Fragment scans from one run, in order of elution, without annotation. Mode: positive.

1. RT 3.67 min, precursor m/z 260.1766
105.0389 3
116.0525 3
130.0662 7
133.0543 6
144.0464 5
146.0643 32
147.0684 30
148.0750 8
150.0750 3
158.0636 20
159.0693 56
160.0765 6
161.0464 3
162.0571 24
163.0640 2
167.0848 3
171.0795 3
172.0789 27
173.0855 6
174.0559 5
175.0632 100
176.0692 14
177.0752 4
184.0735 15
186.0888 13
187.0940 3
188.0701 28
189.0738 3
196.0744 3
198.0957 7
202.0950 3
212.1096 4
214.1224 4
258.1571 10

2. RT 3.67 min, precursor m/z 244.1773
68.0169 7
110.1022 8
120.0481 6
130.0645 8
132.0449 9
145.0503 12
146.0618 7
147.0684 11
159.0704 100
160.0775 12
162.0238 6
166.0722 10
168.0914 7
172.0813 10
173.0861 6
174.0560 14
175.0659 15
177.0525 8
184.0758 12
185.0855 7
186.0903 16
188.0717 8
212.1063 5
214.1254 7
242.1523 21

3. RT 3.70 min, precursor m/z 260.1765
104.0481 2
116.0492 2
130.0673 5
134.0591 2
146.0610 13
147.0693 12
158.0589 9
159.0676 63
160.0696 4
161.0514 3
162.0598 6
172.0743 21
173.0822 2
174.0564 3
175.0638 100
175.8217 2
176.0696 13
183.0770 6
184.0772 8
186.0914 21
187.0860 2
188.0730 19
189.0750 4
197.0838 2
198.0940 12
199.0982 3
200.1134 4
201.0744 2
202.0789 4
212.1039 5
226.1242 3
240.1365 6
242.1557 4
258.1571 8

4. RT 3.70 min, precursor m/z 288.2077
110.0686 20
146.0573 19
147.0681 21
151.1541 18
158.0645 15
159.0664 31
160.0733 14
162.0560 18
172.0726 47
175.0597 50
176.0777 19
184.0817 37
185.0851 23
186.0631 62
188.0693 20
190.0783 16
198.0948 100
199.1112 25
200.1076 30
211.1045 28
212.1058 16
228.1510 21
240.1464 15
242.1457 26
243.1783 23
268.1708 16
269.1738 20
270.1907 93
271.1942 39
286.1736 63

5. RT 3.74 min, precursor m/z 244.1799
118.0451 3
130.0600 9
145.0574 3
146.0573 4
147.0991 6
158.0685 3
159.0662 100
160.0673 21
161.0676 4
167.0762 3
172.0742 50
173.0802 5
175.0620 9
184.0801 9
185.0849 14
186.0516 5
205.0641 4
214.1343 3
226.1338 3
228.1351 4
242.1564 18

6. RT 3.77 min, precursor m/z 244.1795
153.0645 4
158.0566 4
159.0699 100
168.0830 5
172.0759 14
173.0821 11
174.1294 6
175.0671 8
176.0671 7
182.0628 6
184.0759 11
185.0827 8
186.0696 11
198.0785 4
199.0844 4
200.0988 6
206.9212 7
242.1513 20

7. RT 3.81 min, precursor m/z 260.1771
104.0481 4
120.0408 3
130.0665 4
131.0697 3
133.0542 2
144.0456 3
146.0619 11
147.0677 22
148.0694 2
158.0606 14
159.0695 100
160.0735 7
161.0802 2
162.0551 21
172.0770 20
173.0819 4
174.0544 5
175.0636 80
176.0707 13
177.0681 3
183.0627 3
184.0731 6
186.0923 35
187.0937 10
188.0708 23
189.0815 5
190.0905 3
198.0947 14
200.1092 4
214.1226 7
258.1519 5

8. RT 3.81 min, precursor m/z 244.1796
98.0645 6
130.0640 5
131.0723 4
146.0573 4
158.0619 7
159.0694 100
160.0782 9
168.0827 4
172.0772 31
173.0823 9
174.0850 5
175.0619 13
181.0921 3
182.0970 6
184.0768 11
185.0741 3
198.0962 7
199.0961 6
212.0779 4
241.0856 5
242.1532 17

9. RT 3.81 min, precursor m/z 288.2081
113.0372 4
129.0733 4
130.0600 4
132.0446 6
133.0499 3
147.0691 6
148.0415 4
156.0834 5
158.0564 4
159.0690 32
160.0780 8
161.0756 3
162.0559 5
172.0744 22
173.0737 4
174.0514 3
175.0650 13
183.0666 5
184.0731 14
185.0899 6
186.0730 5
188.0713 4
189.0691 3
196.0829 3
198.0933 11
199.1131 4
200.0730 3
201.1128 3
212.1113 3
229.1823 4
243.1683 3
270.1881 100
271.1888 20
272.1934 8
283.3258 3
286.1837 35

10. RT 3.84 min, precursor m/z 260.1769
116.0519 3
130.0674 6
144.0460 8
146.0602 9
147.0684 19
158.0600 16
159.0691 100
160.0710 11
162.0554 22
163.0565 3
172.0767 21
173.0832 5
175.0641 64
176.0701 7
177.0670 2
183.0715 3
184.0748 3
185.0800 3
186.0910 42
187.0941 9
188.0748 14
189.0760 3
198.0928 4
199.1035 2
200.1062 5
214.1216 3
242.1538 2
258.1513 5

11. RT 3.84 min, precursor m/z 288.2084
130.0669 8
132.0736 4
142.0561 3
146.0569 3
148.0665 5
158.0641 11
159.0687 61
160.0736 14
162.0362 4
163.0632 5
172.0772 10
173.0836 3
174.0510 4
175.0634 13
175.7959 4
176.0665 3
183.0784 4
184.0753 13
185.0903 9
186.0795 7
188.0708 4
189.0774 3
198.0936 29
199.1006 4
200.0813 4
201.0838 5
204.0880 3
215.1422 3
228.1600 5
240.1556 4
241.1345 5
270.1834 100
271.1888 40
271.3036 2
272.1869 3
286.1782 43

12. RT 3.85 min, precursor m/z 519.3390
132.0443 6
159.0718 6
162.0474 8
172.8422 10
209.0899 4
211.0854 4
258.1477 11
259.1539 12
260.1675 100
261.1677 17
381.0714 6
382.4039 5
409.1294 6

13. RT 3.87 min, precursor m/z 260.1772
130.0682 9
133.0513 3
144.0449 4
146.0598 12
147.0681 15
158.0598 11
159.0683 100
160.0747 9
162.0555 22
172.0778 23
173.0788 6
174.0560 3
175.0651 71
176.0695 14
177.0723 3
183.0679 6
184.0772 9
185.0796 3
186.0903 30
187.0964 3
188.0721 19
189.0721 3
198.0905 6
199.0942 4
200.1053 5
202.0897 3
212.1065 5
214.1246 3
243.1578 2
258.1513 12

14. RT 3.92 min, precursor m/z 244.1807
130.0677 4
145.0509 2
146.0596 2
158.0577 6
159.0685 100
160.0739 21
168.0809 4
169.0835 3
170.0657 3
172.0771 29
173.0826 9
184.0753 26
185.0830 12
187.0968 2
242.1563 26

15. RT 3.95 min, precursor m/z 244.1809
130.0692 3
145.0498 2
158.0602 3
159.0699 100
160.0732 15
172.0765 31
173.0837 6
184.0744 5
186.0656 4

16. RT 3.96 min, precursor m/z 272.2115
144.0460 3
147.0680 4
158.0603 5
159.0691 100
160.0825 8
161.0755 4
168.0826 8
172.0774 62
173.0795 18
175.0636 12
177.0407 5
183.0701 4
184.0768 89
185.0831 25
186.0898 10
198.0930 16
200.0926 3
214.1341 3
237.2412 5
270.1848 93

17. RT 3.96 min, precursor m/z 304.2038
120.0407 5
132.0518 6
146.0613 4
148.0668 6
149.0767 4
158.0625 9
159.0715 19
160.0659 5
171.0623 5
172.0808 4
173.0856 4
174.0513 6
175.0702 10
176.0747 3
177.0746 5
184.0718 8
185.1018 6
186.0574 9
196.0827 5
198.0968 14
199.0912 4
202.0900 4
210.0961 4
212.1077 8
226.1239 5
240.1377 8
268.1725 11
285.1482 5
286.1790 100
287.0215 3
287.1874 13
288.2002 5

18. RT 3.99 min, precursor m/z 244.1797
110.0755 6
145.0549 10
146.0576 14
151.0761 5
158.0648 8
159.0686 100
160.0745 8
172.0785 25
173.0816 19
176.0757 5
186.0662 9
188.1010 7
202.0907 6
212.1341 5

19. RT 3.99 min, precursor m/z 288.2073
129.0663 5
132.0449 5
143.0994 8
146.0612 6
147.0618 7
150.0594 4
154.0677 5
156.0811 13
158.0606 13
159.0696 37
160.0767 19
162.0539 14
163.0558 5
170.0722 5
172.0764 33
173.0777 5
174.0615 6
175.0649 51
176.0757 7
184.0791 32
185.0855 4
186.0868 19
187.1027 5
188.0691 31
198.0916 19
199.1026 11
202.0907 4
206.0239 5
212.1100 20
214.1254 5
226.1228 6
229.1442 5
231.1264 5
245.1778 5
272.1944 5
286.1808 100

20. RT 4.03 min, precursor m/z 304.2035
118.0661 5
147.0685 4
158.0627 4
159.0642 13
160.0440 5
174.0577 7
175.0625 29
176.0707 13
177.0740 6
184.0811 8
185.0766 4
186.0768 5
188.0718 4
189.0696 4
196.0745 5
198.0877 6
200.0752 4
226.1247 8
230.0908 3
258.1732 4
259.1573 3
272.2156 5
284.1895 5
286.1815 100
287.1837 25
302.1803 4

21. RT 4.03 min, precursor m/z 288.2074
146.0577 6
147.0640 8
148.0751 6
156.0361 5
157.0488 6
158.0603 17
159.0698 77
160.0770 16
162.0568 18
170.1055 5
171.0681 8
172.0755 35
174.0569 14
175.0651 87
176.0706 17
183.0682 16
184.0767 36
185.0831 12
186.0889 12
187.1115 5
188.0753 12
189.0784 9
190.0876 7
198.0908 28
199.0983 14
202.0946 12
211.0865 8
215.0966 6
216.1022 5
233.1756 7
240.1371 10
256.1596 6
270.1870 8
285.1964 8
286.1790 100
286.2739 6

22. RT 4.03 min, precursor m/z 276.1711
129.0809 3
132.0450 4
134.0594 6
147.0685 13
158.0649 4
159.0701 11
172.0764 4
174.0606 4
175.0629 100
176.0674 5
178.0520 4
187.8359 3
188.0765 11
189.0784 10
191.0555 5
202.0854 13
203.2068 3
207.0499 3
214.0849 7
216.0980 4
217.1205 4
228.1324 4
230.1198 6
273.1945 5
274.1863 36

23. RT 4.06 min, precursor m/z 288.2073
120.0476 4
129.0731 5
146.0595 15
148.0407 5
159.0688 45
160.0730 12
162.0527 6
168.0825 9
170.0466 4
172.0759 20
173.0854 6
174.0542 6
175.0642 43
176.0666 5
183.0669 6
184.0753 19
185.0795 6
186.0649 10
187.0584 5
188.0687 11
189.0802 8
196.0826 6
198.0924 24
199.0966 10
200.0654 5
201.0736 5
202.0878 5
212.1065 10
226.1212 5
229.1530 4
240.1405 7
244.1330 8
244.2127 4
270.1886 11
271.1989 7
286.1797 100

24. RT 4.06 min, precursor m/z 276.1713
118.0656 5
132.0418 6
146.0603 6
147.0591 6
154.1225 4
155.0656 4
158.0562 4
159.0729 8
159.8240 5
160.0375 9
173.0764 13
174.0767 4
175.0619 100
176.0657 16
178.0501 9
179.0562 4
186.0970 5
187.0933 4
188.0725 20
189.0688 6
190.0956 4
199.0839 3
202.0876 18
203.0829 2
214.1246 10
229.1736 4
230.1575 4
258.1619 4
273.2270 4
274.1836 37

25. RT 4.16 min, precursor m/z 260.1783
146.0617 14
147.0688 29
148.0718 3
162.0563 3
175.0651 100
176.0683 16
188.0718 27
189.0766 6
202.0876 2

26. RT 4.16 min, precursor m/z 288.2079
116.0494 8
121.0484 4
142.0791 4
144.0490 8
145.0457 4
146.0602 19
147.0628 13
155.9957 5
158.0597 16
159.0698 57
160.0735 16
162.0569 22
172.0773 30
173.0810 12
174.0544 15
175.0648 40
176.0689 6
183.0690 16
184.0739 46
185.0849 10
186.0849 30
187.0536 6
188.0711 28
189.0822 9
196.0737 6
198.0915 22
199.0962 10
201.0764 12
202.0916 11
203.0933 5
212.1107 12
214.0780 5
224.1060 5
240.1351 8
241.1447 4
286.1817 100

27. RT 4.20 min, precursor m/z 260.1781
130.0668 3
133.0515 2
146.0618 12
147.0689 23
175.0648 100
176.0673 15
186.0590 3
188.0716 25
189.0780 5

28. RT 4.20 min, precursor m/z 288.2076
116.0523 3
130.0622 7
132.0447 5
144.0443 9
146.0630 11
147.0647 6
156.0474 4
158.0597 9
159.0688 69
160.0758 16
161.0627 3
162.0551 24
167.0763 3
172.0766 18
173.0775 3
174.0526 7
175.0630 48
176.0707 7
177.0579 4
183.0702 10
184.0760 24
185.0809 8
188.0699 15
189.0780 6
197.0839 3
198.0928 44
199.0967 6
201.0855 3
202.0950 4
212.1077 6
213.1096 5
215.0961 4
226.1215 5
240.1373 5
241.1353 4
286.1796 100

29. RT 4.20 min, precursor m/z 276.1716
68.0167 8
130.0674 4
146.0637 9
147.0681 14
148.0748 5
154.1150 3
158.8428 3
159.0692 21
160.0703 6
161.0677 4
162.0531 9
171.9473 6
172.0753 9
174.0925 3
175.0619 64
176.0699 10
178.0431 4
186.0925 7
188.0714 13
199.0933 5
201.0768 3
202.0879 26
214.1437 4
230.1225 4
231.1067 4
233.1459 3
256.1693 3
257.1803 5
273.2103 3
274.1847 100

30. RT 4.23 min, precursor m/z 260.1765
146.0608 16
147.0681 23
159.0691 5
162.0593 2
175.0645 100
176.0692 12
186.0565 5
188.0716 20
189.0771 6
258.1768 3

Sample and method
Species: Pseudomonas aeruginosa
Acquired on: microTOF LC
Extract: ethyl acetate/methanol
Genotype: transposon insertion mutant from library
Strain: PA14
Project: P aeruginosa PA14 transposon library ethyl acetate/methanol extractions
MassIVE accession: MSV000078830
